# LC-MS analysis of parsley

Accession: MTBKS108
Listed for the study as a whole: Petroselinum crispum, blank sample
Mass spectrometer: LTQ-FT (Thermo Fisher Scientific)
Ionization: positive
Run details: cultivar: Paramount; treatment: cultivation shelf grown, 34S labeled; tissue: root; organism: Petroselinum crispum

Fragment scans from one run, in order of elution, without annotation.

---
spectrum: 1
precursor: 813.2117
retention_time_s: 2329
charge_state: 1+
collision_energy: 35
m_z: [796.2703,795.3547,769.5638,760.1901,747.2673,684.3975,682.3176,681.2138,664.2579,662.7621,657.0677,652.1861,651.2009,647.2094,520.3363,519.5466,518.8775,503.1884,498.6071,489.0778,434.0461,433.1768,403.3592,399.3491,349.6738,313.3589,271.1490,268.1752]
abundance: [22,34,4,4,4,4,8,24,10,4,4,25,100,4,12,7,8,4,6,5,19,29,10,5,4,4,53,4]

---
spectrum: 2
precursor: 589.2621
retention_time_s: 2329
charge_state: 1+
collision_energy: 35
m_z: [571.3019,570.5144,558.3648,543.1959,542.5342,503.0101,499.2028,498.3845,466.0876,457.3623,456.4697,413.0277,381.0544,380.4526,379.2643,378.2628,363.1140,325.0656,249.2114]
abundance: [11,7,5,84,2,4,5,3,2,6,8,2,63,12,2,3,27,2,100]

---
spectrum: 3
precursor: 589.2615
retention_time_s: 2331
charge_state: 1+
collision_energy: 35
m_z: [571.2759,548.2531,545.1074,543.0529,503.2145,498.0353,457.2497,456.2568,426.3414,413.4106,380.9496,363.1418,339.2059,327.0773,326.1454,325.0420,249.1925,233.9905]
abundance: [13,4,2,100,9,2,7,15,3,4,94,36,2,4,2,2,100,2]

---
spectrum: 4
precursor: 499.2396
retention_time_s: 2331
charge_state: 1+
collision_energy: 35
m_z: [489.8001,481.3701,480.7077,463.1487,454.0101,445.3438,412.0631,337.1562,335.1181,333.2196,323.1595,319.2689]
abundance: [2,100,18,24,2,3,2,10,73,14,3,7]

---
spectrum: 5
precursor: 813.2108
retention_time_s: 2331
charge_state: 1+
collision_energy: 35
m_z: [797.6404,796.3523,795.2040,788.6199,785.1776,778.1182,751.3660,721.3912,685.1568,684.4980,682.2795,681.2023,663.3532,652.2208,651.2252,595.3043,585.4874,583.0865,566.0784,520.2820,519.2013,458.3573,434.2023,433.1584,418.4221,337.1304,272.0207,271.2115]
abundance: [6,24,27,4,4,5,4,5,3,3,11,32,10,28,100,18,4,3,7,6,43,5,7,75,5,4,9,38]

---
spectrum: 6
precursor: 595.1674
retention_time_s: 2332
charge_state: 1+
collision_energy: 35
m_z: [577.1529,559.1086,541.1849,529.1998,511.2219,499.1751,475.2056,457.1606,433.2098,415.1229,397.2568,393.2498,379.2166,367.1201,337.2618,313.0657,270.9927]
abundance: [100,13,7,13,2,7,16,10,84,44,9,3,4,15,6,9,3]

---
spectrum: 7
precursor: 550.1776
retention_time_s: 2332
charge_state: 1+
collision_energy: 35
m_z: [533.2535,532.2824,514.5947,498.0247,496.9025,478.9311,425.9352,424.8256,408.0720,406.8558,390.0829,388.9164,374.0728,370.8410,356.9449,339.9958,338.9051,321.2286,303.8398,302.9513,285.0078,273.0215,260.8638,249.9335,248.8315,230.9586,212.9452,194.8175]
abundance: [6,3,9,6,25,8,9,100,14,95,11,72,12,9,3,12,83,14,3,32,4,4,9,4,37,45,4,7]

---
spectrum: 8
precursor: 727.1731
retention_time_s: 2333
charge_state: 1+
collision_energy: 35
m_z: [709.9501,709.1913,708.3683,698.7626,691.2972,683.3807,644.2298,626.4882,595.0189,580.2507,568.2347,565.2010,563.4506,550.5189,547.6373,546.7142,517.4952,500.1794,479.1127,443.0775,433.1870,371.1503,359.1343,341.1063,322.1296,317.1575,308.1415,303.2455]
abundance: [5,11,18,7,8,7,6,5,31,8,14,100,5,3,5,10,3,4,54,4,7,4,6,4,4,69,4,8]

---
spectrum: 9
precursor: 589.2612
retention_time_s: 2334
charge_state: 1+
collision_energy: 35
m_z: [571.3914,570.4700,558.5603,553.4481,543.1786,542.4775,503.2009,457.4627,456.4020,413.3494,381.0192,380.1407,363.2068,327.1152,319.1377,249.1590]
abundance: [6,4,3,3,76,6,6,6,3,3,81,8,28,3,2,100]

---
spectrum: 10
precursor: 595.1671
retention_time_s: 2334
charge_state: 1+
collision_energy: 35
m_z: [577.1762,559.2527,541.0676,529.0767,511.3798,499.0672,475.1541,457.2561,433.1356,415.2100,397.2493,393.3580,379.2021,367.2146,337.1577,313.1848]
abundance: [100,13,6,14,2,8,12,8,95,49,7,2,6,14,7,14]

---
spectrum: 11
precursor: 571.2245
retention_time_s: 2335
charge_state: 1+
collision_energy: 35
m_z: [563.7504,561.4709,554.1434,553.2650,552.3543,539.9313,533.4025,527.1578,516.5353,489.2957,485.1661,424.8414,418.7441,411.2723,408.2464,407.2310,406.4666,395.1212,388.9546,377.0166,373.0356,359.0456,355.1514,351.1789,327.1859,308.1296,248.9963,231.0747]
abundance: [7,4,5,12,20,4,4,74,5,4,46,37,4,9,4,9,11,100,8,40,5,9,13,31,4,4,11,6]

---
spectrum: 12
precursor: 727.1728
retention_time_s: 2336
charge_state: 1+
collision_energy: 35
m_z: [709.1368,708.4149,706.8885,697.6915,685.9938,683.3726,665.7554,664.4844,645.4732,597.4641,596.3648,594.8330,565.1480,546.3088,535.3451,517.2760,511.9786,479.0426,473.4885,461.3338,455.2074,433.1174,413.0205,389.1943,378.3843,359.2427,317.1340,270.9671]
abundance: [4,13,2,4,3,2,4,3,2,4,4,4,100,2,4,3,5,25,6,5,3,14,2,3,3,4,70,7]

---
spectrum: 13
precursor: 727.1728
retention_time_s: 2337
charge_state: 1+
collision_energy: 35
m_z: [709.4390,704.1680,702.5811,696.4270,693.2641,691.3989,684.3932,683.4705,663.8334,596.3766,595.5492,581.4476,566.0618,565.1368,556.1199,547.2259,540.7375,503.5428,479.8778,479.1841,477.9376,469.1026,433.1304,419.3168,341.3589,318.1149,317.2090,271.1739]
abundance: [9,6,8,2,2,5,3,3,4,3,3,2,27,100,2,3,3,2,2,28,4,3,17,4,3,12,37,10]

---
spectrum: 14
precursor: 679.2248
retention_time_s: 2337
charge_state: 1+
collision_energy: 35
m_z: [670.6039,662.4271,661.2537,660.6328,644.5248,631.1508,588.3139,510.6738,508.2980,477.1978,430.4114,372.8992,356.3256,341.1266,324.2595,323.2183,312.2520,311.2197,306.0568,292.0297,291.1801,280.1562,279.1675,260.1809,251.0829,249.0496,214.9768,191.0797]
abundance: [4,8,6,4,7,6,3,4,3,8,9,3,4,34,43,100,16,77,3,8,6,5,4,3,5,7,5,4]

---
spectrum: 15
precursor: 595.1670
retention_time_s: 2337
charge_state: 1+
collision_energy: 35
m_z: [577.1679,559.1972,541.1917,529.1625,523.4273,499.0934,475.1899,457.1941,433.1832,415.1681,397.2267,379.2313,367.2502,337.1541,313.1909]
abundance: [94,9,6,15,2,11,12,4,100,51,7,6,16,6,15]

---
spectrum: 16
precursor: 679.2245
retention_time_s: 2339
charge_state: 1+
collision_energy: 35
m_z: [355.1875,341.1611,323.2328,311.2325,291.2046,279.2169,263.0443,259.1393,251.1828,247.0779,231.0087,219.1272,217.0095,199.1684]
abundance: [2,31,100,75,12,11,3,3,11,2,4,4,5,2]

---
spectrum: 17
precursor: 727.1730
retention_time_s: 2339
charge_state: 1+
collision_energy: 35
m_z: [709.2380,708.2658,682.5632,662.2000,606.9615,594.9172,565.1802,546.2790,479.2094,461.2657,433.2719,317.0828,301.9904]
abundance: [8,17,3,3,3,3,100,3,15,4,3,57,3]

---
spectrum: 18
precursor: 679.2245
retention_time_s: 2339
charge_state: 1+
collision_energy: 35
m_z: [662.2881,661.4113,648.7599,618.7003,556.8433,535.7451,518.0232,517.3458,503.3566,473.0999,459.2211,432.3033,431.1321,378.2180,341.9746,341.1494,324.2490,323.1600,312.0573,311.2432,291.0628,280.1761,279.0945,276.9016,251.1677,232.0420,220.2646,218.9786]
abundance: [8,12,4,3,4,5,5,10,6,5,3,3,3,4,9,35,38,88,15,100,15,6,11,5,20,3,4,7]

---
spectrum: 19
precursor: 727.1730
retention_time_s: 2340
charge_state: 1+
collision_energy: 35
m_z: [710.5597,709.2081,699.5657,672.0562,595.2520,566.2277,565.1774,552.3547,551.7484,518.9877,479.1205,461.5116,433.2422,359.3679,318.2074,317.1815]
abundance: [4,3,2,3,3,19,100,3,2,3,14,4,5,4,4,46]

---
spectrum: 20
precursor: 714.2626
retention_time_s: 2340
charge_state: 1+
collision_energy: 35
m_z: [696.2781,695.4316,679.2095,678.5922,670.5656,581.5195,549.3728,536.4203,513.0139,502.8376,484.1396,473.1540,430.4918,382.3159,341.0424,324.8389,323.2365,315.2839,311.2269,291.2386,279.2755]
abundance: [15,2,100,72,2,2,3,2,3,3,2,6,4,2,56,3,32,2,67,8,12]

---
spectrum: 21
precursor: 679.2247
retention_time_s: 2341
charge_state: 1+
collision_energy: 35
m_z: [662.0833,661.1670,643.3101,635.4178,622.3770,598.9763,534.0707,528.4617,517.7437,503.3108,480.1729,431.1564,429.1418,412.9752,342.0241,341.1869,330.9205,324.2248,323.2097,312.1897,311.2226,291.3399,280.2037,263.2586,254.9380,252.0200,251.0432,246.1234]
abundance: [8,6,4,5,3,4,3,3,3,3,5,3,4,3,4,23,3,39,100,15,91,7,3,5,3,5,13,3]

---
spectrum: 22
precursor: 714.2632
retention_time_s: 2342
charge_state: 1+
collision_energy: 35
m_z: [696.3301,695.4556,678.8879,672.8795,628.0938,341.1472,323.2328,311.2174,291.2478,279.1343]
abundance: [3,3,100,3,3,29,21,42,2,7]

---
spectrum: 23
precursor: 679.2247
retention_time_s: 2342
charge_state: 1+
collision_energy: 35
m_z: [663.1863,645.2224,627.3556,615.4221,609.4633,597.2291,585.1127,561.1259,543.0139,529.1683,519.1082,457.1157,432.9482,415.3494,341.2537,325.1154,324.1962,323.1432,313.2844,312.3366,311.2865,295.1776,292.0311,291.2366,271.0283,252.2289]
abundance: [100,26,2,4,2,7,2,6,6,4,14,17,4,2,3,6,11,12,6,9,8,2,2,5,4,3]

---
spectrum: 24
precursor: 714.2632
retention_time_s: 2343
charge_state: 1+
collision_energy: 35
m_z: [680.0447,678.9483,649.7064,646.1218,641.5696,341.0830,324.2387,323.2384,312.1668,311.2260,279.2076]
abundance: [19,100,3,5,3,33,2,25,6,29,4]

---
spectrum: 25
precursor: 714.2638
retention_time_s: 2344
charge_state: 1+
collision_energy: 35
m_z: [702.9333,696.3190,695.2308,679.0152,678.2880,676.9730,648.4509,628.2187,404.9020,340.9866,323.2666,311.0865,279.2476,251.1954]
abundance: [4,5,3,100,27,6,2,6,4,26,27,48,5,5]

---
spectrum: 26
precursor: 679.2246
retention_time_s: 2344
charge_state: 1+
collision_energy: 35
m_z: [663.1070,651.2702,645.1904,627.7770,627.1478,615.4744,597.0086,595.2936,561.2172,548.1686,543.3005,528.1222,519.3781,511.1758,475.3174,459.1119,457.2297,433.1965,342.0825,325.0552,324.3486,323.1964,312.3013,311.2447,281.1406,280.0689,271.0324,247.9402]
abundance: [100,7,35,3,6,7,4,3,9,5,11,5,7,16,6,3,26,6,4,13,17,27,10,19,3,3,7,3]

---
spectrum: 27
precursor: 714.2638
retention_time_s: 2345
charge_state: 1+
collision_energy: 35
m_z: [679.9815,678.8826,341.1761,323.2244,312.1083,311.1734]
abundance: [16,100,29,26,4,38]

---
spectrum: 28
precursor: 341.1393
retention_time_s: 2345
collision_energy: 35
m_z: [323.1508,311.2089,291.1627,217.1453,178.9992,175.0623,161.0421,146.9278,136.9854]
abundance: [100,21,3,5,3,18,7,2,27]

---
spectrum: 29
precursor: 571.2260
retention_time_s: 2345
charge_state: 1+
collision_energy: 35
m_z: [560.5175,553.2375,552.3404,550.0420,535.2043,527.1042,522.4488,507.3254,505.8497,485.1456,450.6594,447.6979,442.1085,424.9777,406.8831,395.0899,389.2564,377.1072,373.1678,359.2255,355.1193,351.1665,340.9299,308.3636,271.2267,248.9526,234.0486,230.9741]
abundance: [17,60,23,9,7,67,14,8,6,56,10,7,8,37,25,100,7,34,6,7,16,21,11,8,10,12,7,16]

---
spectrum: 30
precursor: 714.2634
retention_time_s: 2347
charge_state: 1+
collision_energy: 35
m_z: [705.7902,697.4803,696.2081,680.1271,679.0248,678.3889,359.2742,341.1023,325.0510,324.3073,323.1989,312.2210,311.2281,251.1954]
abundance: [2,2,6,20,100,27,3,31,2,4,30,6,50,4]

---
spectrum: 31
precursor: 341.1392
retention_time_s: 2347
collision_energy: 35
m_z: [323.1379,313.2100,311.2245,309.2569,291.2625,217.0764,179.0792,175.0592,161.0048,137.0262]
abundance: [100,3,27,4,3,5,3,17,5,26]

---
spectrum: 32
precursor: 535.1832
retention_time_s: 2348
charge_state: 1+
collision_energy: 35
m_z: [526.2779,518.0521,517.1168,504.2350,499.3260,497.4218,488.2934,487.1035,485.4118,479.4594,470.4722,462.1430,449.2618,446.3080,431.3588,412.2411,404.9535,372.9491,359.0893,355.1912,338.9141,305.1868,303.2869,287.1959,275.0999,271.1248,225.9774,184.0217]
abundance: [27,6,100,20,15,13,7,6,7,5,12,4,11,8,5,13,5,8,22,32,5,6,6,85,5,10,4,7]

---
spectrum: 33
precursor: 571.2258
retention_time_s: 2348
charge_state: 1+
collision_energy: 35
m_z: [559.6664,554.2149,553.2067,552.3062,539.6074,527.3322,514.8783,497.8132,495.3949,485.1434,448.4417,447.2328,441.4543,424.7719,407.0370,395.1552,389.0479,376.7684,359.0181,355.1447,351.0610,346.2271,323.1251,311.1441,308.0812,302.9872,230.7667,178.8561]
abundance: [11,16,31,30,21,78,9,13,13,75,17,10,20,42,42,100,32,24,20,23,31,10,15,10,26,12,48,12]

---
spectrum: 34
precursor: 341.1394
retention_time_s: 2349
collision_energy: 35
m_z: [323.2599,313.2552,311.1306,309.1966,291.1469,217.0685,178.9654,175.0788,161.0048,137.0112]
abundance: [100,3,22,2,5,6,4,17,5,28]

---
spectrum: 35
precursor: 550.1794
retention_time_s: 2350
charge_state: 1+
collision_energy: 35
m_z: [541.0771,532.2968,531.3022,514.3470,497.0162,487.1483,460.1043,442.1333,425.0212,417.9947,406.9882,388.9471,374.1393,373.1587,371.0233,370.2274,338.9568,321.0521,320.3534,303.1747,301.1365,284.2001,273.1827,261.1611,248.9258,231.0203,216.8958,212.8039]
abundance: [9,19,42,12,28,7,7,10,71,9,100,61,11,6,11,11,65,16,7,23,54,16,6,9,40,32,9,9]

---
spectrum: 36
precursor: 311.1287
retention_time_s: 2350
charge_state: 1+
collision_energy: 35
m_z: [296.1283,293.0630,283.1088,281.2343,279.0938,251.1750,247.0817,187.0889,161.0504,137.0279]
abundance: [15,3,3,4,100,13,4,12,2,4]

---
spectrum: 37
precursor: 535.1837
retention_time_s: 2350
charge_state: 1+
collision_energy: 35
m_z: [526.0956,523.9725,520.1945,517.1641,504.0806,497.3563,491.2385,489.2814,470.9028,469.3433,466.8685,462.8307,461.7036,439.9120,406.3863,387.4561,359.2969,355.0396,343.0594,333.1395,321.1486,287.2337,265.0953,245.1061,191.0023]
abundance: [31,16,4,100,5,9,5,5,21,9,3,7,4,7,9,6,10,20,5,4,5,84,4,4,4]

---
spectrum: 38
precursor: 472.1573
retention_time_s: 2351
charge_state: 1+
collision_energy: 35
m_z: [455.2986,454.3004,453.5437,428.4974,427.1664,419.3732,398.7832,369.3076,343.4154,335.2509,310.1326,300.3268]
abundance: [7,23,9,2,2,2,4,2,2,3,100,3]

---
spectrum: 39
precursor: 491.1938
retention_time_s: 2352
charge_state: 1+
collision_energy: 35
m_z: [473.2121,472.3006,461.2611,455.3903,454.2185,445.5064,441.2256,437.2188,430.4132,425.3850,408.8370,407.2737,361.2407,349.4179,341.2924,340.1342,331.2113,329.1793,328.0145,325.2585,324.3215,323.2061,311.1993,295.0570,231.2481,187.1865,162.9863,150.9889]
abundance: [100,15,16,15,14,6,9,7,14,7,6,7,20,7,12,8,7,79,7,13,16,18,18,7,7,31,22,8]

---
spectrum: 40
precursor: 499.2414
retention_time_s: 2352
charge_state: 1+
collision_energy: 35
m_z: [489.8013,481.3540,480.3217,463.2390,454.3762,453.3493,434.4086,426.3922,425.4434,417.2752,397.3491,396.4681,367.2533,337.1277,335.2218,333.2513,319.1482,299.0837]
abundance: [2,100,15,33,3,10,5,5,5,4,3,2,15,4,38,15,6,5]

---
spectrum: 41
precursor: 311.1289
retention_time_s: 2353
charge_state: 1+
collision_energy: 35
m_z: [296.1347,283.2080,281.1521,280.1932,279.1251,251.2417,247.1593,219.1552,187.0995,161.1049,137.0243]
abundance: [14,3,3,2,100,14,6,2,13,2,4]

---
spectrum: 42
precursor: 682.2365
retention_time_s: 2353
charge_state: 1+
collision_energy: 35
m_z: [664.5208,663.7947,652.1260,651.4612,646.2988,645.1979,636.8011,611.4297,610.4164,544.2798,543.3103,527.4765,518.6683,505.9324,502.0669,476.2836,458.4316,443.2869,410.8364,380.1992,343.0560,323.1144,314.1149,313.1494,311.2688,293.7470,272.1991,253.2374]
abundance: [15,100,24,15,17,10,8,10,7,16,16,7,9,9,6,8,20,10,7,6,14,7,6,13,11,6,11,7]

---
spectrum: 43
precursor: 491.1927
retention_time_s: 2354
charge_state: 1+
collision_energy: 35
m_z: [474.3837,473.2847,459.0533,455.1090,447.3185,437.4064,431.3778,401.2522,383.0541,369.2469,367.4007,362.3996,341.1048,337.3879,329.1378,324.1436,323.2161,317.1483,311.1854,299.2166,298.0950,216.9904,187.0805,179.0077,174.8678,163.0549,161.0668,158.9192]
abundance: [3,100,12,18,4,8,5,14,6,4,4,4,20,6,35,10,49,4,24,3,5,8,6,7,23,64,30,4]

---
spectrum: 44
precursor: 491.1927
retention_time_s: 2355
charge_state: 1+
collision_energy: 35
m_z: [475.2506,474.3769,473.3652,471.9851,456.1424,418.6996,403.8924,372.3858,367.1714,363.2017,342.2105,341.1346,339.9001,330.2174,324.2320,316.0869,312.3561,311.1382,266.9192,258.0883,219.2429,217.0765,214.8651,202.1942,165.8026,164.0021,163.1144,161.0176]
abundance: [8,100,16,9,31,19,11,8,7,14,8,14,9,61,48,7,43,22,7,15,20,8,11,10,8,12,43,21]

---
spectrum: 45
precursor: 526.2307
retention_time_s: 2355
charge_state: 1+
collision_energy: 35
m_z: [517.0309,511.3753,508.4565,494.8915,479.2141,478.0400,467.3232,435.7057,424.1660,410.2921,397.2623,384.0640,380.0914,377.7604,366.1745,364.2432,346.9985,343.3516,330.3357,290.2617,186.9668,171.1753]
abundance: [7,14,45,15,16,9,7,14,13,8,15,8,8,12,13,100,14,16,10,9,48,9]

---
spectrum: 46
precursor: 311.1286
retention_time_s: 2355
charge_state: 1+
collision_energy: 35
m_z: [296.2213,293.2080,283.2115,281.0680,279.1141,251.1098,247.1570,187.0827,161.0571,137.0184]
abundance: [14,2,3,4,100,11,5,13,3,5]

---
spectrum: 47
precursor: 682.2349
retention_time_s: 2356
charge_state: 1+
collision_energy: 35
m_z: [665.4034,664.3374,663.3027,656.2048,652.2463,650.5658,646.2689,645.1302,637.8127,628.3079,611.6613,586.3167,576.9285,561.9898,544.2975,543.5909,520.0294,506.2872,501.2886,484.1176,433.2917,373.1370,324.2784,323.0129,313.2913,312.1815,310.1301,271.1186]
abundance: [4,100,51,5,25,7,14,6,8,8,8,4,7,4,16,6,6,5,15,6,7,5,12,7,6,16,14,5]

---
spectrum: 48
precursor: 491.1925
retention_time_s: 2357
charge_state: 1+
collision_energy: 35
m_z: [473.2091,468.1353,455.2392,443.1255,437.0334,395.4828,359.0194,353.2515,349.2677,341.1340,337.0997,335.2513,329.2190,324.0852,323.2071,319.0942,314.9608,311.1714,301.0523,291.1521,278.9566,216.9681,199.1243,187.1134,179.1023,174.9400,163.0145,160.9726]
abundance: [57,7,17,7,8,6,15,6,10,68,6,10,35,22,100,11,5,68,12,14,6,25,6,20,12,10,98,76]

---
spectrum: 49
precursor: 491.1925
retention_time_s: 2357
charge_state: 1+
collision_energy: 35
m_z: [483.0349,474.3091,473.3380,456.2507,447.2867,444.3152,438.1536,418.4243,408.3110,362.9980,352.2416,342.1917,332.2664,330.2568,324.2670,323.2437,312.2290,311.1177,310.0628,295.1544,294.0219,218.0904,217.0294,187.9970,187.0837,164.0641,163.1097,162.0572]
abundance: [14,100,41,18,14,6,10,11,11,17,8,36,7,9,81,28,48,22,15,7,7,12,32,7,7,58,79,32]

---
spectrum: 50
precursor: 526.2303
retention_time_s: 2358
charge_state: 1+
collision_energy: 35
m_z: [511.1525,508.2471,495.4939,493.9991,488.2765,464.9230,461.8876,437.4001,424.1311,411.3286,405.4623,397.1180,394.1690,365.3063,364.3132,360.9230,336.3557]
abundance: [9,46,10,27,18,14,15,13,8,9,37,15,25,9,100,10,12]

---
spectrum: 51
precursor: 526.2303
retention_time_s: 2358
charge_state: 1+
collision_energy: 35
m_z: [517.6834,512.2523,509.3477,500.2141,483.1358,480.5287,477.0860,449.3310,442.9642,383.0571,374.3541,369.3812,365.2866,364.1465,363.2673,355.6617,351.2775,335.3293,275.0722,238.8684,227.2753,151.1934]
abundance: [4,4,17,4,7,3,3,3,2,3,2,6,19,3,14,4,100,4,3,3,3,5]
